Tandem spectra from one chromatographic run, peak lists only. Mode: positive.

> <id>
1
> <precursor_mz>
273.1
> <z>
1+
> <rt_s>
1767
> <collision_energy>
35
# MZ | RelativeIntensity
272.8 | 1000
END

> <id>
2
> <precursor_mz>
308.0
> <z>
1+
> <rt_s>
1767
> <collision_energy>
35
# MZ | RelativeIntensity
265.6 | 20
307.7 | 1000
END

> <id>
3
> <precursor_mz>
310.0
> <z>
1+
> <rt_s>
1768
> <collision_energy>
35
# MZ | RelativeIntensity
98.9 | 1
193.0 | 1
209.8 | 1
245.9 | 1
249.2 | 1
250.8 | 1
251.9 | 1
256.0 | 1
267.8 | 20
268.8 | 1
271.2 | 1
281.8 | 3
289.1 | 1
291.8 | 6
292.7 | 2
301.0 | 1
309.6 | 1000
END

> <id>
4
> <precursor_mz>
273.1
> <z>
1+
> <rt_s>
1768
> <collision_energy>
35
# MZ | RelativeIntensity
100.7 | 17
138.6 | 20
140.7 | 10
168.9 | 16
181.9 | 12
185.9 | 28
186.9 | 11
187.8 | 50
210.7 | 21
213.7 | 35
220.8 | 21
225.7 | 102
227.6 | 67
228.9 | 11
231.8 | 34
232.8 | 113
237.9 | 178
238.6 | 47
244.1 | 13
247.0 | 11
250.7 | 12
253.5 | 26
255.8 | 467
256.8 | 1000
257.4 | 10
265.2 | 74
END

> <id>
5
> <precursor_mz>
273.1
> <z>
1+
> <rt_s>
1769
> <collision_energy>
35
# MZ | RelativeIntensity
272.8 | 1000
END

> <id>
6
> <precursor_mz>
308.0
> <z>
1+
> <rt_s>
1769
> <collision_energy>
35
# MZ | RelativeIntensity
265.7 | 21
307.7 | 1000
END

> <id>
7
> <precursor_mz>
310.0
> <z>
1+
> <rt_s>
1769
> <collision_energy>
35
# MZ | RelativeIntensity
267.7 | 22
309.7 | 1000
END

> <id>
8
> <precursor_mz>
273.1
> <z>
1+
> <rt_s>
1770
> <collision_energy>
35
# MZ | RelativeIntensity
123.5 | 14
125.0 | 14
141.8 | 12
143.1 | 19
150.6 | 15
168.7 | 41
185.7 | 15
190.0 | 11
196.7 | 41
199.9 | 11
208.8 | 12
210.8 | 44
213.6 | 16
214.3 | 12
220.7 | 14
225.8 | 183
227.8 | 23
229.0 | 53
232.7 | 153
237.7 | 167
238.7 | 74
243.6 | 31
253.8 | 12
255.8 | 581
256.8 | 1000
265.2 | 32
END

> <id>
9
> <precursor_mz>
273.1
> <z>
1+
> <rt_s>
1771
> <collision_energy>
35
# MZ | RelativeIntensity
272.8 | 1000
END

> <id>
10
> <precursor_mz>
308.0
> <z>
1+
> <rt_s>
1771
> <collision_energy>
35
# MZ | RelativeIntensity
129.9 | 1
182.2 | 1
196.8 | 1
209.8 | 1
237.9 | 1
244.0 | 1
244.8 | 1
247.8 | 1
248.7 | 1
254.8 | 1
262.2 | 1
265.5 | 20
266.9 | 1
270.2 | 1
271.7 | 1
272.8 | 1
279.8 | 4
280.8 | 1
287.9 | 2
289.9 | 5
290.9 | 2
296.4 | 1
306.1 | 1
307.6 | 1000
END

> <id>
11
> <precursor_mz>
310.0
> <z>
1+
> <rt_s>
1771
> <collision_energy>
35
# MZ | RelativeIntensity
267.7 | 21
281.9 | 5
291.9 | 5
309.7 | 1000
END

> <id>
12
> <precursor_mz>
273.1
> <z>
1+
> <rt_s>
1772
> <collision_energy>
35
# MZ | RelativeIntensity
87.8 | 13
96.8 | 15
147.6 | 20
154.7 | 23
183.8 | 11
189.0 | 12
191.7 | 25
195.6 | 33
196.8 | 18
202.8 | 42
211.8 | 28
216.0 | 23
225.8 | 120
226.4 | 16
227.8 | 32
228.8 | 118
232.9 | 120
233.6 | 29
237.9 | 186
238.7 | 134
242.6 | 30
244.0 | 23
246.0 | 23
253.3 | 34
255.9 | 1000
256.9 | 964
264.8 | 14
265.4 | 20
END

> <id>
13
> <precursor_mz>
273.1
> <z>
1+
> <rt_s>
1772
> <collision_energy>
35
# MZ | RelativeIntensity
272.7 | 1000
END

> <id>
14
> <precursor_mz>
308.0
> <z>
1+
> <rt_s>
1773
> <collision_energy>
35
# MZ | RelativeIntensity
265.7 | 18
307.7 | 1000
END

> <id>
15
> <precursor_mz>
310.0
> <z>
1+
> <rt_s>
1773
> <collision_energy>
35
# MZ | RelativeIntensity
267.7 | 21
291.9 | 6
309.7 | 1000
END

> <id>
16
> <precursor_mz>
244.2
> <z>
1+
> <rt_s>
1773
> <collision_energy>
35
# MZ | RelativeIntensity
225.8 | 745
226.9 | 11
243.8 | 1000
END

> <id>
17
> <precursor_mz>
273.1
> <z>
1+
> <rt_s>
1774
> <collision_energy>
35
# MZ | RelativeIntensity
272.8 | 1000
END

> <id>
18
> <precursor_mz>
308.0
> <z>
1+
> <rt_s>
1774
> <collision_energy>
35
# MZ | RelativeIntensity
265.7 | 24
289.9 | 6
307.7 | 1000
END

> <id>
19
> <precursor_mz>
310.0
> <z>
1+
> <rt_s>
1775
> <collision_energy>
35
# MZ | RelativeIntensity
267.7 | 24
291.7 | 8
309.7 | 1000
END

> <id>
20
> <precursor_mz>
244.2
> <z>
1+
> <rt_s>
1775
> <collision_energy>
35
# MZ | RelativeIntensity
225.9 | 1000
END

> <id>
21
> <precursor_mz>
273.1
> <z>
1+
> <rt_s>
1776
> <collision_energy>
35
# MZ | RelativeIntensity
272.8 | 1000
END

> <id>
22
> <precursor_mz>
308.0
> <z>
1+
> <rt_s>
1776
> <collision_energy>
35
# MZ | RelativeIntensity
265.7 | 23
307.7 | 1000
END

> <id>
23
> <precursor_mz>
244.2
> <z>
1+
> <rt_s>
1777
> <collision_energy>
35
# MZ | RelativeIntensity
225.9 | 1000
226.9 | 14
END

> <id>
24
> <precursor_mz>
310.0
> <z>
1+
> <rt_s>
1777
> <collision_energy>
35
# MZ | RelativeIntensity
267.7 | 23
309.7 | 1000
END

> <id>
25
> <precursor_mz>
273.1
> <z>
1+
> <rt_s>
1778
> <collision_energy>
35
# MZ | RelativeIntensity
272.8 | 1000
END

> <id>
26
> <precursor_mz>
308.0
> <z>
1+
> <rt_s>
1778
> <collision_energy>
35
# MZ | RelativeIntensity
265.6 | 22
307.7 | 1000
END

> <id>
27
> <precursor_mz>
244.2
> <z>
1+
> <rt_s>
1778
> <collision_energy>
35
# MZ | RelativeIntensity
225.9 | 1000
END

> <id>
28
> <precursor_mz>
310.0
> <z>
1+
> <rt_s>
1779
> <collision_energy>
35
# MZ | RelativeIntensity
267.7 | 20
291.7 | 6
309.7 | 1000
END

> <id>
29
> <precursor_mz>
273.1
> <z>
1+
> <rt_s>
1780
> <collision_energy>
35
# MZ | RelativeIntensity
272.8 | 1000
END

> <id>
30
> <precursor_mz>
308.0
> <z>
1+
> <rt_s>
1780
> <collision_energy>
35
# MZ | RelativeIntensity
265.6 | 20
307.7 | 1000
END

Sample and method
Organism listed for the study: Solanum lycopersicum
Acquired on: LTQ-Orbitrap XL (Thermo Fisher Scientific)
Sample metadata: tissue: fruit; ecotype: Micro-Tom; organism: Solanum lycopersicum
Title: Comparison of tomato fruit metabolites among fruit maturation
